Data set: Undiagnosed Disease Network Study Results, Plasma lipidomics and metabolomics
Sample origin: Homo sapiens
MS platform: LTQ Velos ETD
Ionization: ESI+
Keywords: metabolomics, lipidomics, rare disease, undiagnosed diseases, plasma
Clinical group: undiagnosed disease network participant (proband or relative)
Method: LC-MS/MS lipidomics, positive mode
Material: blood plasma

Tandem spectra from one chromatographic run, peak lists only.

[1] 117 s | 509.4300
MZ=356.1855|INT=1000
MZ=478.3770|INT=309
MZ=154.0114|INT=278
MZ=357.2402|INT=35
MZ=123.0546|INT=28
MZ=479.2721|INT=23

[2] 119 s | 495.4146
MZ=356.2503|INT=1000
MZ=139.9918|INT=784
MZ=342.1884|INT=640
MZ=464.2888|INT=426
MZ=154.1140|INT=282
MZ=478.2398|INT=138
MZ=476.9716|INT=120
MZ=412.9505|INT=116
MZ=436.9531|INT=92
MZ=357.2527|INT=89
MZ=465.2200|INT=76
MZ=410.7473|INT=55
MZ=123.0439|INT=51
MZ=155.0050|INT=41

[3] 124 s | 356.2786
MZ=123.0285|INT=1000
MZ=140.0715|INT=905
MZ=356.2812|INT=785
MZ=154.1772|INT=330
MZ=81.1085|INT=275
MZ=325.2177|INT=149
MZ=199.1410|INT=132
MZ=338.3143|INT=119
MZ=339.3006|INT=110
MZ=185.1719|INT=107
MZ=200.1657|INT=104
MZ=98.0550|INT=83
MZ=297.0423|INT=69
MZ=84.0979|INT=68

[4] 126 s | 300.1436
MZ=283.1516|INT=1000
MZ=200.1953|INT=523
MZ=212.2592|INT=339
MZ=282.2581|INT=241
MZ=202.9108|INT=214
MZ=143.0277|INT=193
MZ=242.1982|INT=154
MZ=244.1351|INT=127
MZ=245.1742|INT=125
MZ=110.1022|INT=116
MZ=257.0320|INT=100
MZ=256.0048|INT=98
MZ=274.0441|INT=91
MZ=227.1692|INT=84

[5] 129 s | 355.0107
MZ=309.0311|INT=1000
MZ=337.0006|INT=659
MZ=295.0201|INT=431
MZ=293.1419|INT=266
MZ=311.0177|INT=227
MZ=247.0575|INT=78
MZ=238.9817|INT=72
MZ=292.1522|INT=44
MZ=251.0606|INT=39
MZ=265.1906|INT=34
MZ=229.0678|INT=30
MZ=297.0826|INT=23

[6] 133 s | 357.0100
MZ=310.9431|INT=1000
MZ=339.0294|INT=666
MZ=123.0033|INT=461
MZ=297.0698|INT=349
MZ=140.1004|INT=288
MZ=295.0987|INT=268
MZ=247.1025|INT=154
MZ=154.1643|INT=140
MZ=312.9515|INT=116
MZ=298.0659|INT=95
MZ=124.1024|INT=93
MZ=155.1448|INT=91
MZ=241.0232|INT=74
MZ=338.0724|INT=71

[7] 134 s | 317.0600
MZ=317.0560|INT=1000
MZ=289.0609|INT=149
MZ=271.0504|INT=84
MZ=299.0451|INT=51
MZ=183.0458|INT=8
MZ=182.0424|INT=7
MZ=258.0773|INT=7
MZ=231.0559|INT=6
MZ=243.0554|INT=6

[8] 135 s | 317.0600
MZ=271.0940|INT=1000
MZ=299.1360|INT=781
MZ=289.1707|INT=367
MZ=257.3013|INT=99
MZ=273.1675|INT=65
MZ=259.1803|INT=48
MZ=183.1925|INT=37
MZ=155.0827|INT=35
MZ=215.2211|INT=34
MZ=217.2131|INT=34
MZ=274.1577|INT=32
MZ=280.9521|INT=31
MZ=300.1230|INT=30
MZ=117.1433|INT=22

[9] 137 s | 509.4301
MZ=356.2468|INT=1000
MZ=478.4235|INT=313
MZ=154.1499|INT=301
MZ=357.3221|INT=46
MZ=293.1433|INT=36
MZ=491.3354|INT=33
MZ=492.2334|INT=26
MZ=123.0183|INT=26
MZ=477.3500|INT=25

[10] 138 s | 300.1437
MZ=283.0828|INT=1000
MZ=255.9598|INT=565
MZ=241.9976|INT=344
MZ=282.0869|INT=245
MZ=254.0720|INT=170
MZ=268.0896|INT=138
MZ=272.1101|INT=121
MZ=285.1726|INT=82
MZ=258.8490|INT=61
MZ=255.0247|INT=61
MZ=236.8559|INT=60
MZ=117.0209|INT=48
MZ=150.0402|INT=47
MZ=280.2102|INT=42

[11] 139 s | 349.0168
MZ=304.9777|INT=1000
MZ=231.1070|INT=301
MZ=331.1752|INT=268
MZ=261.0296|INT=172
MZ=187.9969|INT=100
MZ=316.0749|INT=90
MZ=209.0650|INT=86
MZ=315.1576|INT=78
MZ=317.1131|INT=73
MZ=215.0634|INT=65
MZ=289.1503|INT=59
MZ=332.2370|INT=57
MZ=210.1591|INT=57
MZ=313.1599|INT=56

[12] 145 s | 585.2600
MZ=299.1140|INT=1000
MZ=298.1737|INT=122
MZ=297.1094|INT=93
MZ=286.1033|INT=57
MZ=568.1868|INT=50
MZ=300.1043|INT=41
MZ=567.1881|INT=40
MZ=284.0883|INT=28
MZ=485.2880|INT=28
MZ=287.0920|INT=27
MZ=566.1981|INT=23
MZ=540.2569|INT=22
